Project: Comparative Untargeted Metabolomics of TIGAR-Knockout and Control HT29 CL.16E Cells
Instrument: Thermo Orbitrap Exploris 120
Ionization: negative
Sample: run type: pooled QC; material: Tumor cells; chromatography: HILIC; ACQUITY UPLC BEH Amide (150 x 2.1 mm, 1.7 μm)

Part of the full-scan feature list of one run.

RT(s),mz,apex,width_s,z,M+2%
202,222.0521,5.7e5,2,-,-
203,192.0666,9.8e5,2,-,-
203,74.0247,4.9e5,3,-,-
203,689.9963,2.4e6,2,1,51
203,687.9992,2.0e6,2,1,-
203,464.3145,1.2e6,2,1,-
203,224.0677,2.7e6,2,1,-
203,283.0507,1.9e6,2,1,-
203,180.0778,4.7e5,3,-,-
204,120.0316,1.1e6,1,-,-
204,462.2988,6.3e5,2,1,-
204,354.2028,5.0e5,2,-,-
204,285.1262,3.5e6,3,1,-
204,524.2782,1.1e6,2,1,-
204,526.2943,4.5e5,2,-,-
205,436.2830,3.0e6,2,1,-
205,500.2776,1.7e6,2,1,-
205,290.0631,4.7e5,9,-,-
206,498.2625,1.4e6,2,1,-
206,178.0510,5.7e5,2,-,-
207,93.0206,6.0e5,1,-,-
207,225.0517,5.1e5,3,-,-
207,258.0554,4.5e5,3,-,-
207,480.3097,7.7e5,2,1,-
208,486.0753,1.2e6,2,-,-
208,450.2624,1.1e6,2,1,-
208,478.2938,2.0e6,2,1,-
209,558.3333,1.7e6,4,1,36
209,190.0543,9.9e5,2,-,-
209,452.2781,8.2e5,2,-,-
209,475.2861,4.8e5,2,-,-
210,305.0384,1.1e6,2,-,-
210,243.0446,5.4e5,3,-,-
210,532.2987,2.0e6,4,1,-
210,176.0387,8.3e5,2,-,-
210,93.0207,6.2e5,1,-,-
210,272.0711,6.9e5,2,-,-
211,181.0812,4.4e5,2,-,-
211,529.2896,3.9e5,6,-,-
212,208.0649,2.4e6,2,1,-
